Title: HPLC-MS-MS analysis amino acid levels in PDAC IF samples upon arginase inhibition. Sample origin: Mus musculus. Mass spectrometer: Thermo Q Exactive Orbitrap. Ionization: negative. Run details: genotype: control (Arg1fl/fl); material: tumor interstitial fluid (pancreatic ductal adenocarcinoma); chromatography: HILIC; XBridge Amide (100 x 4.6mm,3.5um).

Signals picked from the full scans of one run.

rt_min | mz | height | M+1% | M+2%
9.04 | 217.0788 | 1.5e5 | - | -
9.04 | 253.0376 | 1.4e5 | - | -
9.04 | 379.0829 | 1.3e5 | - | -
9.04 | 311.1588 | 1.2e5 | - | -
9.04 | 284.1477 | 1.1e5 | - | -
9.04 | 318.1434 | 1.1e5 | - | -
9.04 | 218.1397 | 7.8e4 | - | -
9.04 | 288.1550 | 7.4e4 | - | -
9.04 | 167.8777 | 7.3e4 | - | -
9.04 | 179.3568 | 7.0e4 | - | -
9.04 | 175.0013 | 6.9e4 | - | -
9.04 | 276.8477 | 6.3e4 | - | -
9.04 | 210.0651 | 6.2e4 | - | -
9.04 | 175.0735 | 6.2e4 | - | -
9.04 | 88.9374 | 5.8e4 | - | -
9.04 | 349.1150 | 5.0e4 | - | -
9.04 | 242.1008 | 4.4e4 | - | -
9.04 | 213.0492 | 4.3e4 | - | -
9.04 | 487.1786 | 4.0e4 | - | -
9.04 | 372.1312 | 3.7e4 | - | -
9.04 | 274.1772 | 3.2e4 | - | -
9.04 | 241.0230 | 3.0e4 | - | -
9.06 | 135.0960 | 5.7e5 | - | -
9.06 | 168.0780 | 3.5e5 | - | -
9.06 | 162.0765 | 3.0e5 | - | -
9.06 | 274.1045 | 2.3e5 | - | -
9.06 | 107.0390 | 2.2e5 | - | -
9.06 | 155.0594 | 1.8e5 | - | -
9.06 | 137.0965 | 1.4e5 | - | -
9.06 | 227.0594 | 1.2e5 | - | -
9.06 | 120.0126 | 1.1e5 | - | -
9.06 | 246.0774 | 1.1e5 | - | -
9.06 | 118.0803 | 9.0e4 | - | -
9.06 | 138.1038 | 8.0e4 | - | -
9.06 | 130.0806 | 7.0e4 | - | -
9.06 | 165.0779 | 6.8e4 | - | -
9.06 | 132.0432 | 5.9e4 | - | -
9.06 | 110.0724 | 5.7e4 | - | -
9.06 | 126.9051 | 5.6e4 | - | -
9.06 | 333.9941 | 5.6e4 | - | -
9.06 | 255.0350 | 4.6e4 | - | -
9.06 | 163.2919 | 4.2e4 | - | -
9.06 | 118.0412 | 3.3e4 | - | -
9.06 | 89.0096 | 2.9e4 | - | -
9.09 | 229.0119 | 4.3e5 | - | -
9.09 | 134.0472 | 3.1e5 | - | -
9.09 | 229.0230 | 2.4e5 | - | -
9.09 | 446.1526 | 2.2e5 | - | -
9.09 | 450.1592 | 1.7e5 | - | -
9.09 | 322.1042 | 1.5e5 | - | -
9.09 | 272.0653 | 1.3e5 | - | -
9.09 | 279.0803 | 1.2e5 | - | -
9.09 | 89.0335 | 1.1e5 | - | -
9.09 | 268.9833 | 1.1e5 | - | -
9.09 | 251.0407 | 1.1e5 | - | -
9.09 | 326.1110 | 1.1e5 | - | -
9.09 | 431.1410 | 1.1e5 | - | -
9.09 | 233.0304 | 1.0e5 | - | -
9.09 | 496.1787 | 8.6e4 | - | -
9.09 | 281.0877 | 8.4e4 | - | -
9.09 | 190.0456 | 7.8e4 | - | -
9.09 | 381.1428 | 7.3e4 | - | -
9.09 | 444.0331 | 7.0e4 | - | -
9.09 | 247.0339 | 6.8e4 | - | -
9.09 | 312.0606 | 5.5e4 | - | -
9.09 | 108.9019 | 5.5e4 | - | -
9.09 | 171.0410 | 5.4e4 | - | -
9.09 | 148.0615 | 5.3e4 | - | -
9.09 | 196.9943 | 5.0e4 | - | -
9.09 | 276.0791 | 4.7e4 | - | -
9.09 | 227.1036 | 4.6e4 | - | -
9.09 | 322.0449 | 3.9e4 | - | -
9.11 | 202.0124 | 5.4e5 | - | -
9.11 | 206.0195 | 4.8e5 | - | -
9.11 | 323.0289 | 3.8e5 | 10 | -
9.11 | 221.0667 | 2.2e5 | - | -
9.11 | 186.0383 | 1.0e5 | - | -
9.11 | 266.9677 | 1.0e5 | - | -
9.11 | 120.0166 | 7.8e4 | - | -
9.11 | 387.1149 | 6.7e4 | - | -
9.11 | 210.0286 | 6.5e4 | - | -
9.11 | 263.0664 | 6.3e4 | - | -
9.11 | 377.0577 | 6.1e4 | - | -
9.11 | 180.0377 | 6.0e4 | - | -
9.11 | 180.0876 | 5.9e4 | - | -
9.11 | 359.0855 | 5.8e4 | - | -
9.11 | 215.0147 | 5.5e4 | - | -
9.11 | 204.0103 | 4.4e4 | - | -
9.11 | 263.0773 | 4.2e4 | - | -
9.11 | 208.0177 | 3.8e4 | - | -
9.11 | 299.9893 | 3.0e4 | - | -
9.14 | 375.0597 | 3.8e5 | - | -
9.14 | 261.0504 | 3.1e5 | - | -
9.14 | 221.0308 | 2.3e5 | - | -
9.14 | 252.0393 | 2.2e5 | - | -
9.14 | 265.0749 | 2.2e5 | - | -
9.14 | 473.0366 | 1.0e5 | - | -
9.14 | 135.0315 | 8.3e4 | - | -
9.14 | 97.9767 | 6.3e4 | - | -
9.14 | 216.0280 | 4.3e4 | - | -
